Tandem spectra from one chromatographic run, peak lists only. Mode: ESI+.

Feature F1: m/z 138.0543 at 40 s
Mz: [69.046,78.036,90.022,94.072,98.077,121.073,121.083,136.027,138.051,138.054]
relInt: [5,5,5,5,5,5,5,5,45,100]

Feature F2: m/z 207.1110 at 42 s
Mz: [59.066,64.978,73.029,89.060,89.067,97.066,105.070,113.099,124.074,146.911,146.921,147.041,147.919,150.964,151.091,207.110]
relInt: [6,6,6,11,6,6,6,6,6,6,11,6,6,6,6,100]

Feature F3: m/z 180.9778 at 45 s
Mz: [98.970,98.974,98.980,122.980,139.995,140.000,140.004,180.977]
relInt: [12,38,23,8,27,35,27,100]

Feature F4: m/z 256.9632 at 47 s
Mz: [98.977,173.128,196.920,240.152,256.966]
relInt: [7,13,13,13,100]

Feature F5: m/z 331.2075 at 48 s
Mz: [98.985,176.986,176.996,252.986,253.000,287.047,331.212]
relInt: [20,20,30,20,30,30,100]

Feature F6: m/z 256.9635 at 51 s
Mz: [54.993,69.076,156.101,159.116,160.853,165.079,187.149,196.916,196.940,256.963]
relInt: [5,5,5,5,5,5,5,5,5,100]

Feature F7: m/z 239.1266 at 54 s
Mz: [89.062,105.032,133.083,133.090,163.071,163.076,163.080,170.082,177.114,180.980,239.125,239.129]
relInt: [13,13,27,20,86,86,73,13,13,13,60,100]

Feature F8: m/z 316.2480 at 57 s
Mz: [85.028,256.961,256.968,257.178,299.282,299.294,316.244,316.249]
relInt: [3,9,7,5,7,16,100,66]

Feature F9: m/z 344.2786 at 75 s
Mz: [59.062,285.213,327.010,327.067,327.079,327.194,327.199,327.207,344.279]
relInt: [22,14,29,22,43,36,50,36,100]

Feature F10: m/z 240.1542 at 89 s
Mz: [127.084,180.977,198.126,212.149,212.944,221.774,223.148,240.155]
relInt: [84,84,16,16,16,16,33,100]

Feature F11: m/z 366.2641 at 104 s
Mz: [59.063,88.109,88.113,88.123,279.086,349.300,366.261]
relInt: [10,63,100,21,10,10,69]

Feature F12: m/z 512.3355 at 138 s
Mz: [59.068,89.060,383.154,427.883,435.212,445.930,451.908,452.124,452.229,452.872,453.339,459.327,459.372,495.398,512.336]
relInt: [4,4,4,4,4,4,4,4,4,4,4,4,4,13,100]

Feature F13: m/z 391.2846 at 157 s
Mz: [59.064,149.023,149.028,167.027,167.033,167.038,261.145,279.161,356.074,391.280,391.286]
relInt: [6,100,35,10,19,22,10,16,6,65,94]

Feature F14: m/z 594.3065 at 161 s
Mz: [222.958,240.098,534.285,559.461,562.771,592.474,594.298,594.309]
relInt: [2,2,7,4,5,4,100,79]

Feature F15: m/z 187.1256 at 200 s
Mz: [55.063,59.065,88.019,104.988,109.941,127.091,127.129,127.954,145.093,145.096,169.964,169.977,187.124]
relInt: [4,4,9,4,4,4,4,4,14,14,14,4,100]

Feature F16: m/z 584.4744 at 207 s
Mz: [566.395,567.331,567.438,567.485,584.473]
relInt: [61,39,39,20,100]

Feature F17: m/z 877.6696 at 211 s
Mz: [583.405,773.819,815.706,815.868,815.928,815.981,818.016,824.616,825.603,846.663,877.668,877.677]
relInt: [6,6,6,6,6,6,6,6,6,13,93,100]

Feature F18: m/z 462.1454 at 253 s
Mz: [341.014,429.075,429.090,445.099,445.108,445.114,445.123,445.132,462.146]
relInt: [28,22,33,39,72,72,72,50,100]

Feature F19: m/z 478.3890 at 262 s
Mz: [88.111,88.114,88.119,313.940,478.389]
relInt: [54,100,17,3,89]

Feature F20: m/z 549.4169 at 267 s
Mz: [297.313,489.232,540.886,540.903,540.909,540.916,541.383,549.414,549.420]
relInt: [5,8,11,14,16,22,5,75,100]

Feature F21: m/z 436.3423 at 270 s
Mz: [149.020,167.035,279.155,391.275,391.289,419.363,436.336]
relInt: [10,10,10,37,47,16,100]

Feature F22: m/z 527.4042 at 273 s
Mz: [518.876,518.885,518.895,519.391,527.400,527.410]
relInt: [13,22,18,7,100,59]

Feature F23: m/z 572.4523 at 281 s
Mz: [71.091,555.458,563.911,572.449]
relInt: [12,24,24,100]

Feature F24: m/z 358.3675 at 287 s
Mz: [59.070,341.076,341.089,341.094,358.365,358.371]
relInt: [5,9,29,52,71,100]

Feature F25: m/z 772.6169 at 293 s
Mz: [133.091,280.899,648.754,649.283,654.795,667.846,695.847,712.852,772.616,772.624]
relInt: [6,6,6,6,6,6,6,6,94,100]

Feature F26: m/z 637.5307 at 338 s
Mz: [628.972,637.523,637.537]
relInt: [19,82,100]

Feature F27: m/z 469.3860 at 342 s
Mz: [59.061,460.849,469.387]
relInt: [4,12,100]

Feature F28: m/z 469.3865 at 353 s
Mz: [88.114,89.068,133.080,172.124,177.113,184.165,204.086,307.116,311.212,340.213,381.003,382.225,409.146,409.338,411.183,411.846,425.016,469.387]
relInt: [5,5,5,5,5,5,5,5,5,5,5,5,5,5,5,5,5,100]

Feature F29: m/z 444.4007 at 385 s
Mz: [185.115,185.119,203.131,297.248,315.246,427.370,427.379,444.398,444.404]
relInt: [64,27,14,18,18,100,72,45,36]

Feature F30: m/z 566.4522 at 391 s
Mz: [104.109,147.079,185.130,205.119,214.107,387.144,411.290,478.303,481.320,522.028,531.914,549.546,564.683,566.454]
relInt: [4,4,4,4,4,4,4,4,4,4,4,4,8,100]

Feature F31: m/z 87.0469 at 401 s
Mz: [59.048,59.058,69.033,70.031,87.044,87.050]
relInt: [12,12,12,12,100,64]

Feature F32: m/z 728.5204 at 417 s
Mz: [184.063,726.328,728.511,728.519,728.526]
relInt: [5,9,62,43,100]

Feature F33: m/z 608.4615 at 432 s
Mz: [153.089,179.113,313.275,461.905,477.056,502.851,520.460,520.876,526.959,546.966,564.170,565.006,569.009,573.450,586.533,591.464,608.459,608.469]
relInt: [3,3,3,3,3,3,3,3,3,3,3,3,3,3,3,3,100,71]

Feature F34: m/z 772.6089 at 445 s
Mz: [134.063,678.382,684.971,687.202,695.315,698.538,710.704,710.885,711.171,755.581,772.605,772.613]
relInt: [5,5,5,5,5,5,5,5,5,11,100,77]

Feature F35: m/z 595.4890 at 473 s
Mz: [59.064,189.077,513.377,533.789,533.877,535.184,535.226,535.913,551.565,564.750,565.885,579.107,595.487,595.494]
relInt: [5,5,5,5,5,5,5,5,5,5,5,5,90,100]

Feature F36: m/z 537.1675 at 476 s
Mz: [281.041,281.048,282.054,416.045,504.093,504.106,520.121,520.134,520.150,520.240,537.162,537.169]
relInt: [9,13,9,9,9,13,18,13,22,9,100,81]

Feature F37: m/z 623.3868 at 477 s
Mz: [184.944,567.317,614.919,623.388,623.395]
relInt: [4,9,9,100,73]

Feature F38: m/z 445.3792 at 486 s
Mz: [59.060,59.065,185.111,341.010,428.368,429.079,445.378]
relInt: [80,100,39,39,39,39,39]

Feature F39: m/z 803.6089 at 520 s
Mz: [744.526,745.528,745.540,745.552,745.571,803.601,803.609,803.621]
relInt: [6,38,45,90,38,100,44,44]

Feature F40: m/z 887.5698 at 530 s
Mz: [627.515,627.536,627.547,832.576,887.566,887.579]
relInt: [36,77,62,26,100,68]

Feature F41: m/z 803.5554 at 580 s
Mz: [184.068,793.624,803.554,803.562]
relInt: [4,7,100,57]

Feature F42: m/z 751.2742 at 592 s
Mz: [364.249,364.279,367.260,385.270,386.277,387.294,388.290,389.260]
relInt: [100,100,100,100,100,100,100,100]

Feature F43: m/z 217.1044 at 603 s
Mz: [98.970,98.979,158.008,158.017,199.167,217.104]
relInt: [9,14,33,24,9,100]

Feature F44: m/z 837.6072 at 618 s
Mz: [184.069,773.583,777.596,778.594,779.532,799.517,837.597,837.605,837.617]
relInt: [5,9,5,5,5,5,53,72,100]

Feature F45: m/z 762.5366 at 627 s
Mz: [762.417,762.459,762.471,762.479,762.502,762.510,762.522,762.534,762.545,762.565,762.584,762.592,762.600,762.608,762.635]
relInt: [14,23,28,42,33,23,52,100,76,95,60,56,52,47,14]

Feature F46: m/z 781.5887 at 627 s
Mz: [71.085,118.122,724.549,781.581,781.593]
relInt: [3,7,3,83,100]

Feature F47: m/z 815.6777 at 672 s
Mz: [757.594,757.613,757.633,810.569,810.593,810.605,815.670,815.678,815.690]
relInt: [44,88,59,54,73,49,100,44,49]

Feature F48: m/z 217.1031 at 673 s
Mz: [54.986,98.974,98.984,111.113,158.010,158.015,199.161,217.103]
relInt: [5,21,10,16,37,16,10,100]

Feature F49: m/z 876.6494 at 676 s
Mz: [789.585,818.579,818.599,818.611,818.627,876.644,876.652,876.660]
relInt: [8,17,34,21,17,100,83,69]

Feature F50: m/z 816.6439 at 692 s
Mz: [758.579,758.591,758.607,758.645,809.573,816.636,816.652]
relInt: [11,17,17,11,7,86,100]

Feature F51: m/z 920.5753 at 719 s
Mz: [548.250,920.573,920.581]
relInt: [6,100,60]

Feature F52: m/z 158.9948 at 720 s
Mz: [54.987,75.100,98.106,98.949,98.973,98.976,98.980,99.976,158.994]
relInt: [15,5,5,5,45,100,65,10,20]

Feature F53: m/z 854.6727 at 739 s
Mz: [796.588,796.604,796.616,796.624,796.632,796.644,796.652,854.666]
relInt: [33,52,100,73,55,31,19,91]

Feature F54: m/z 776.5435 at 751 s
Mz: [361.266,612.523,733.490,735.262,753.534,776.540]
relInt: [8,4,8,4,8,100]

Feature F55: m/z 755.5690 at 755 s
Mz: [188.149,393.298,394.302,395.304,485.286,486.295,540.511,612.508,614.558,753.668,755.562]
relInt: [3,7,7,3,3,7,3,3,7,7,100]

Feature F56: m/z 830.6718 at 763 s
Mz: [772.586,772.594,772.606,772.622,772.629,772.637,772.657,830.669,830.682]
relInt: [17,33,55,55,45,22,22,100,45]

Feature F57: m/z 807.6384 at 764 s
Mz: [185.079,360.286,745.927,747.471,748.016,748.545,754.728,763.760,763.932,764.197,776.408,807.632,807.640]
relInt: [4,4,4,4,4,4,4,4,4,4,4,47,100]

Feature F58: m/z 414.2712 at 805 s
Mz: [74.101,88.114,313.159,320.892,329.247,353.899,354.042,354.220,372.244,373.221,414.271]
relInt: [3,12,3,3,3,3,3,3,3,3,100]

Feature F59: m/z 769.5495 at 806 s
Mz: [610.607,769.557]
relInt: [7,100]

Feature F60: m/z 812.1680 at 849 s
Mz: [787.664,788.668,809.636,810.638,812.163,812.179]
relInt: [33,33,29,29,100,81]

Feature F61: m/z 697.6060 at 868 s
Mz: [59.063,637.315,697.605]
relInt: [15,10,100]

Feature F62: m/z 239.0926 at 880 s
Mz: [89.063,133.085,133.090,137.999,162.000,179.022,179.030,180.995,239.091]
relInt: [22,29,29,29,29,86,100,29,22]

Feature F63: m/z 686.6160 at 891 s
Mz: [468.401,469.405,628.369,686.614,686.622]
relInt: [14,22,14,93,100]

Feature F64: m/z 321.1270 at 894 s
Mz: [80.952,262.975,321.128]
relInt: [4,13,100]

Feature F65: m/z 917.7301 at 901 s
Mz: [917.524,917.584,917.631,917.657,917.674,917.700,917.712,917.721,917.738,917.751,917.764,917.777,917.794,917.802,917.832,917.991]
relInt: [4,6,7,9,21,45,44,60,100,72,71,46,19,14,7,4]

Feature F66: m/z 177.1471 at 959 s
Mz: [59.053,59.059,101.097,101.100,117.092,149.020,159.136,177.147,177.150]
relInt: [45,45,40,15,10,25,15,55,100]

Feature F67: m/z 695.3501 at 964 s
Mz: [59.060,695.341,695.353,695.360]
relInt: [5,90,75,100]

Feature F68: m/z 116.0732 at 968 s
Mz: [72.082,74.098]
relInt: [5,100]

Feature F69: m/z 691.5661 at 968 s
Mz: [301.143,413.260,413.272,413.280,691.565]
relInt: [35,100,80,25,25]

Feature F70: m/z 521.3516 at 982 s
Mz: [463.272,463.281,463.287,463.293,463.299,463.305,463.314]
relInt: [25,45,75,90,70,100,40]

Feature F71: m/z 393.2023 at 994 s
Mz: [149.020,150.020,150.025,151.029,280.164,281.158,393.206]
relInt: [10,10,20,10,10,10,100]

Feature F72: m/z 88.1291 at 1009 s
Mz: [88.075,88.111,88.112,88.114,88.115,88.116]
relInt: [1,31,78,100,48,20]

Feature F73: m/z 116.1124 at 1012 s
Mz: [72.083,74.099]
relInt: [5,100]

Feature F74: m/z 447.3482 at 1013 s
Mz: [447.112,447.169,447.219,447.228,447.234,447.243,447.255,447.264,447.270,447.276,447.288,447.294,447.315,447.336,447.342,447.351,447.360]
relInt: [44,49,60,49,91,91,78,44,73,87,40,49,64,64,100,64,44]

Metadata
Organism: Homo sapiens
Preparation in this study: Plasma lipid extraction; UPLC (ACQUITY H-Class) coupled to TripleTOF 5600 mass spectrometer.
Material: plasma
Clinical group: cervical intraepithelial neoplasia grade 2/3
Study: Comparable plasma lipid changes in patients with high-grade cervical intraepithelial neoplasia and patients with cervical cancer
Tags: Cervical cancer, Lipid metabolism
Repository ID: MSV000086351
